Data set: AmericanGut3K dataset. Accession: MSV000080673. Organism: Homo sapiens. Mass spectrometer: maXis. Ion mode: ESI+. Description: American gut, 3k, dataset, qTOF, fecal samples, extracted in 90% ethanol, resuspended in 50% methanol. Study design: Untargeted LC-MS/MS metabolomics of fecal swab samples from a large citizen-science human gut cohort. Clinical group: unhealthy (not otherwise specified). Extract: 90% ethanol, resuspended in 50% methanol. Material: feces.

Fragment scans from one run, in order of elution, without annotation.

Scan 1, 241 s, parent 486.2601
High (over 33%): 229.1410, 194.0816, 486.2591, 180.1016, 168.1015, 177.1079, 124.0799, 133.0832. Mid (8 to 33%): 102.0665, 293.1850, 152.0674, 159.1133, 305.1837, 150.0881, 164.0729, 468.2780, 188.0956, 467.2915, 273.1661, 412.3170, 128.0660, 169.1019, 166.0884, 119.0860, 146.0936, 483.7395, 136.1054, 472.3331, 483.2137, 222.1369, 121.0905, 155.0918, 484.2548, 231.1368, 449.2682, 151.1125.

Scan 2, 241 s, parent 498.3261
High (over 33%): 199.1321. Mid (8 to 33%): 89.0588, 463.2906, 133.0836, 200.1320, 498.3284, 177.1098, 80.0550, 345.1394, 102.0668, 155.1003. Low (up to 8%): 464.2893, 146.0925, 180.0979, 496.3097, 287.1796, 204.0668, 331.1587, 283.1757, 481.2961, 375.2385, 130.0650, 465.3022, 164.0694, 188.1007, 158.0974, 166.0889, 175.0890, 339.0943, 332.2141, 87.0447, 109.1052, 256.0549, 306.1698, 203.7912, 230.1382.

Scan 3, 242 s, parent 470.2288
High (over 33%): 301.1544. Mid (8 to 33%): 302.1575, 470.2304, 180.1011, 199.1346. Low (up to 8%): 273.1621, 89.0595, 241.1365, 453.2289, 468.3121, 229.1397, 168.0981, 271.1416, 109.1019, 303.1659, 293.1856, 310.2574, 419.2598, 162.0984, 242.1394, 183.0914, 413.3102, 467.2639, 177.1244, 133.0994, 211.1239, 410.1722, 295.1425, 133.0823, 228.1279, 257.2308, 207.1360, 354.2080, 365.2395, 309.2603, 342.1204.

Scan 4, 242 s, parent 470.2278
High (over 33%): 301.1537. Mid (8 to 33%): 302.1571, 470.2288, 199.1257, 180.1007. Low (up to 8%): 468.2676, 227.1277, 273.1657, 274.1601, 468.3085, 166.0784, 301.1118, 452.2697, 213.1390, 135.1138, 199.1471, 221.1470, 188.0699, 269.1966, 145.1033, 181.0997, 212.0854, 467.2581, 259.0628, 311.1396, 454.2327, 158.0916, 243.1368, 283.2434, 133.0876, 199.0926, 207.1413, 299.2377, 305.1861, 433.2321, 226.9654.

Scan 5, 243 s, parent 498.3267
High (over 33%): 199.1317. Mid (8 to 33%): 498.3274, 463.2846, 180.1005, 204.0627, 200.1359. Low (up to 8%): 89.0603, 133.0832, 293.1787, 83.0844, 176.0653, 305.1874, 398.3396, 229.1400, 464.2843, 496.2885, 375.2376.

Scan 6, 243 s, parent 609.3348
High (over 33%): 180.1010. Mid (8 to 33%): 303.1671, 305.1857, 609.3370, 181.1046. Low (up to 8%): 484.2435, 304.1727, 287.1386, 485.2465, 164.0709, 486.2586, 607.3322, 359.1931, 182.0782, 124.0743.

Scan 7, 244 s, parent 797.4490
High (over 33%): 399.2274, 293.1855, 168.1013. Mid (8 to 33%): 400.2305, 274.1435, 275.1732, 294.1876. Low (up to 8%): 180.1012, 150.0924, 169.1034, 305.1860, 119.0852, 401.2216, 133.0860.

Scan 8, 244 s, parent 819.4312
High (over 33%): 421.2096. Mid (8 to 33%): 215.1273, 422.2132. Low (up to 8%): 303.1776, 259.1539, 133.0863, 423.2142, 805.4720, 293.1880, 168.1011, 819.4394, 595.3381, 347.2062, 274.1437, 816.4506, 427.2658, 815.4724, 89.0594, 399.2306.

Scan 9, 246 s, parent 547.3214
High (over 33%): 547.3204. Mid (8 to 33%): 298.1668, 299.1743, 422.2445, 545.3142, 297.1585, 272.1522, 225.1373. Low (up to 8%): 89.0589, 133.0843, 300.1777, 301.1854, 423.2432, 199.1298, 177.1098, 424.2569, 271.1444, 426.2789, 239.1538, 283.1446, 544.3713, 221.1347, 213.1357, 273.1569, 223.1192, 146.0918, 545.2365, 180.1012, 420.2235, 197.1095, 115.0728, 210.1130, 155.0961, 102.0662, 178.0847, 379.2101.

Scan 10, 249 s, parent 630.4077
High (over 33%): 199.1325, 630.4052. Mid (8 to 33%): 180.1014, 200.1344, 595.3743, 89.0608. Low (up to 8%): 133.0861, 305.1814, 287.1810, 293.2162, 627.3352, 484.2386, 596.3657, 628.3764, 345.1426, 331.2024, 202.0839, 628.3328, 551.3475, 201.1399, 343.1410, 177.1097, 203.1130, 612.3340, 376.2461.

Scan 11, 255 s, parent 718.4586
High (over 33%): 199.1313, 718.4622. Mid (8 to 33%): 133.0846, 200.1362, 89.0592. Low (up to 8%): 715.3897, 716.4037, 428.2327, 307.1430, 169.0833, 221.1331, 177.1149, 217.1335, 259.1494, 245.1553, 180.1016, 294.1352, 682.3944, 192.0614, 164.0740, 240.1371, 291.1707, 216.1221, 278.1060, 355.1703, 415.3255, 341.1815, 469.6596, 144.0781, 345.1936, 105.0667, 305.1957, 434.1490, 313.1784, 378.6543, 412.2209.

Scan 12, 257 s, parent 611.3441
High (over 33%): 293.1862, 168.1016, 611.3450, 150.0910, 275.1739. Mid (8 to 33%): 180.1002, 294.1870, 233.1648, 276.1783, 126.0924. Low (up to 8%): 609.3216, 321.1786, 305.1453, 169.1031, 277.1618, 181.1001, 301.1589, 148.0731, 291.1672, 166.0852, 151.0933, 302.1604, 293.1500, 177.1127, 594.3375, 608.3542, 177.0887, 305.1884.

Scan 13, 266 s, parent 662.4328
High (over 33%): 143.1050, 662.4335. Mid (8 to 33%): 144.1098, 645.4082, 89.0603. Low (up to 8%): 659.3363, 339.7232, 183.1398, 221.1441, 646.4144, 388.2104, 133.0819, 87.0438, 265.1717, 378.2247, 660.3167, 660.9221, 174.0830, 208.0979, 270.1155, 435.7708, 133.0989, 191.1075, 333.7022, 444.7230, 659.2567, 510.2609, 659.3964, 278.1153, 399.1516, 187.1114, 525.2964, 591.8201, 646.0389, 310.8510, 399.6922.

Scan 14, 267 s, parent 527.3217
High (over 33%): 527.3187, 342.2104. Mid (8 to 33%): 186.0984, 327.2394, 191.1091, 343.2155, 79.0557, 199.1346, 524.3340, 384.2334, 525.2883, 399.2610, 180.1035, 159.1129, 299.1351, 123.0452, 217.1365, 443.2328, 467.1918, 388.2177, 465.2124, 397.2842, 493.2438, 507.2619, 201.1596, 356.1514, 502.2108, 229.8064, 109.0947, 144.0905, 177.1171, 301.1794, 119.0831, 227.1431, 329.1886, 525.2458.

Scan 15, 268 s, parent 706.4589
High (over 33%): 143.1055, 706.4614. Mid (8 to 33%): 180.0992, 89.0604, 458.2095, 305.1835, 689.4235, 343.1613, 585.3087, 119.0860, 704.4180, 283.1418, 133.0865, 177.1123, 163.0758, 296.8544. Low (up to 8%): 144.1108, 371.2688, 290.1076, 288.1405, 361.2834, 579.2620, 414.2288, 146.8837, 379.2976, 699.9600, 81.0721, 112.0831, 372.1960, 704.3359, 299.1482, 454.1669, 553.2748, 126.0891, 229.1525, 311.1338.

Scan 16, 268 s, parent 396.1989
High (over 33%): 289.1525, 377.2777. Mid (8 to 33%): 229.1319, 107.0471, 290.1527, 359.2684, 396.1987, 330.2346, 378.2749, 230.1363, 151.0758, 273.1857, 147.0819, 321.1597, 203.1057. Low (up to 8%): 293.1268, 245.1976, 186.1109, 381.2984, 143.1074, 185.0982, 274.1263, 394.2031, 105.1030, 200.1034, 323.1672, 292.1562, 352.2062, 225.1278, 273.1361, 261.1357, 318.1415, 360.2491, 175.1131, 153.0804, 341.6500.

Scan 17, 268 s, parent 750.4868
High (over 33%): 143.1057, 750.4865. Mid (8 to 33%): 180.1008, 89.0589, 133.0823, 734.4635, 361.2795, 747.4573, 379.2979, 305.1860. Low (up to 8%): 748.4233, 733.3270, 457.2627, 243.1510, 733.4419, 746.9573, 747.2706, 661.3871, 274.1139, 742.0535, 453.5283, 747.3655, 623.3978, 139.8853, 514.5677, 209.0883, 415.2454, 429.1151, 175.0887, 195.1231, 625.2670, 139.1118, 293.1921, 432.2870, 595.3388, 187.1307.

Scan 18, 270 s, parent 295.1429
High (over 33%): 295.1457. Mid (8 to 33%): 137.0575, 235.1254, 234.1157, 108.0799. Low (up to 8%): 136.0746, 220.0979, 278.1377, 277.1333, 168.1020, 221.1040, 230.1433, 279.2202, 159.1137, 193.0865, 214.1067, 169.1046, 156.1359, 184.0551, 243.1203, 153.1252, 123.1145, 137.0217, 141.0681, 202.0563, 280.1693, 138.0601, 275.1492, 119.0862, 258.2357, 93.0732, 200.0179, 207.1088, 218.0973, 236.1220, 195.1724.

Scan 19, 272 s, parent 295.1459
High (over 33%): 295.1449. Mid (8 to 33%): 235.1218, 221.1055, 222.1126, 213.1176, 120.0800, 150.0920, 206.0875, 277.0701, 99.0809, 151.1412. Low (up to 8%): 276.1207, 91.0713, 223.1044, 277.1534, 223.1725, 218.0936, 219.0839, 220.0982, 97.1066, 179.0888, 218.1154, 256.1007, 259.1276, 267.1431, 224.0930, 226.1142, 85.0650, 137.0581, 180.0809, 195.1765, 135.1144, 275.1560, 84.0782, 177.1689, 203.1089.

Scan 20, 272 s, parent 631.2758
High (over 33%): 462.2029, 297.1200, 631.2718, 180.1051. Mid (8 to 33%): 285.1597, 463.1998, 629.2952, 123.0808, 283.1077, 401.1829, 328.1387, 124.0826, 266.1010, 629.4178, 435.7512, 480.2088, 133.0794, 199.1267, 95.0825, 613.2484, 305.1759, 265.0963, 596.3646, 336.2106, 143.1069, 356.1732, 89.0592, 177.1048, 221.1409, 426.7510, 211.1395, 181.1018, 311.1621, 128.0814, 430.1846, 445.1894.

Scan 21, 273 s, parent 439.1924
High (over 33%): 439.1960. Mid (8 to 33%): 143.1056, 379.1677, 319.1495, 198.0605, 151.0729, 257.1514, 293.1890, 294.1872, 437.2648, 379.2087. Low (up to 8%): 348.0168, 157.1315, 135.1172, 364.2701, 385.3127, 169.1009, 193.1342, 131.0864, 261.1640, 402.7216, 403.3252, 421.2545, 425.2870, 166.0858, 203.1400, 420.1725, 122.0850, 201.0931, 224.1425, 312.1689, 383.2596, 141.0998, 182.1107, 212.1617, 227.1783.

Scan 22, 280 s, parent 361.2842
High (over 33%): 361.2848. Mid (8 to 33%): 359.3202, 123.1204, 121.1001, 324.2892, 175.0719, 161.1325, 359.1978, 230.9509, 273.1783, 147.0817, 129.0720, 241.1824, 145.1017, 344.2556, 165.0932, 203.1158, 175.1105, 207.1450, 239.1522, 107.0486, 255.1738, 341.3154, 257.2284, 164.0674, 236.0600, 223.1700, 233.0247, 241.1387, 98.0492, 341.2314, 255.1277, 217.1609, 231.1742, 345.2613, 131.0784.

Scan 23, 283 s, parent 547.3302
High (over 33%): 547.3307, 422.2417, 545.3396, 180.1009, 255.1465. Mid (8 to 33%): 256.1489, 257.1637, 423.2466, 421.2362, 299.1750, 303.1714, 305.1790, 544.3281, 334.1749, 545.2565, 359.1971, 377.2892, 286.1337, 324.2101, 531.3102, 377.2444, 420.3455, 530.3322, 134.0948, 187.1456, 507.2700, 300.1638, 168.1070, 424.2456, 331.1631, 199.1495, 217.1164, 251.1603, 251.1972, 298.1638, 527.3358.

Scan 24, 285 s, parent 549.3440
High (over 33%): 180.1012, 257.1645. Mid (8 to 33%): 305.1848, 549.3470, 134.0949, 547.3267, 255.1528, 181.1043, 422.2428. Low (up to 8%): 424.2602, 258.1677, 215.1295, 546.3396, 306.1878, 242.1439, 132.0785, 423.2488, 124.0757, 126.0911, 307.1875, 243.1442, 150.0885, 299.1733.

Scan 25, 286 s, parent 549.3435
High (over 33%): 180.1004, 257.1640. Mid (8 to 33%): 305.1842, 549.3414, 134.0958, 258.1665, 181.1037, 547.3285, 422.2403. Low (up to 8%): 215.1267, 306.1870, 124.0743, 255.1463, 299.1743, 424.2589, 120.0782, 150.0910, 300.1869, 132.0789, 259.1684, 126.0906.

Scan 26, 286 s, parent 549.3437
High (over 33%): 180.1008, 257.1644. Mid (8 to 33%): 305.1835, 549.3470, 547.3298, 134.0953, 422.2466, 181.1055, 255.1474, 299.1747, 424.2581. Low (up to 8%): 258.1696, 306.1880, 423.2473, 546.3515, 135.0990, 124.0737, 293.1915, 300.1830, 138.0938, 126.0883, 210.1151, 546.2701, 132.0799, 150.0913, 251.9773, 170.1959, 215.1306, 258.1347, 106.8866, 161.1335, 185.1257, 241.1262, 349.2146, 517.3012, 222.0536.

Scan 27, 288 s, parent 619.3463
High (over 33%): 619.3475, 315.1679, 202.0825. Mid (8 to 33%): 327.1652, 180.1013, 540.0042, 316.1708, 148.0720, 331.9554, 393.9706, 477.9861, 245.9364, 455.9911. Low (up to 8%): 558.0148, 243.9395, 617.3403, 475.9953, 247.9314, 274.9342, 289.9405, 203.0843, 349.1443, 329.9579, 415.9693, 246.9186, 367.1559, 287.9480, 269.9373, 331.1306, 313.1499, 305.1866, 413.9717, 248.9200, 328.1669, 353.9574, 510.2322.

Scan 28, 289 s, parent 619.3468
High (over 33%): 619.3484, 315.1675, 202.0824, 180.1012, 327.1657. Mid (8 to 33%): 316.1699, 540.0059, 148.0721, 245.9364, 331.9517, 558.0141. Low (up to 8%): 367.1547, 203.0867, 475.9942, 477.9882, 393.9708, 305.1827, 247.9321, 289.9405, 351.9599, 328.1714, 246.9205, 455.9882, 181.1032, 243.9426, 617.3311, 287.9469, 269.9349, 204.9713, 413.9807, 510.2250, 212.9155, 349.1436, 329.9595, 415.9705, 274.9294.

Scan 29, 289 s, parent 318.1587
High (over 33%): 180.1004. Mid (8 to 33%): 242.0737, 224.0594, 171.1343, 206.0486. Low (up to 8%): 181.1024, 138.0882, 179.1395, 121.0944, 136.1002, 239.1608, 151.1418, 207.0476, 246.0734, 309.1786, 162.0601, 119.0908, 224.0249, 244.0660, 135.1043, 147.1147, 162.0905, 254.0674, 240.1685, 175.1132, 183.1752, 129.0417, 245.1481, 305.1831, 210.0383, 218.0691, 122.1044, 126.0893, 155.0348, 244.1303, 296.1535.

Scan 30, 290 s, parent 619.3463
High (over 33%): 619.3480, 315.1664, 202.0824. Mid (8 to 33%): 180.1011, 327.1664, 540.0057, 316.1697, 393.9675, 245.9344, 148.0726, 558.0162, 475.9931, 247.9322, 203.0868, 331.9527, 367.1523, 477.9858, 305.1862. Low (up to 8%): 289.9426, 243.9400, 287.9467, 413.9713, 290.9240, 328.1703, 269.9357, 351.9592, 267.9413, 455.9908, 246.9192, 212.9149, 541.0018, 329.9585, 274.9331, 391.9713, 244.9249, 349.1372.
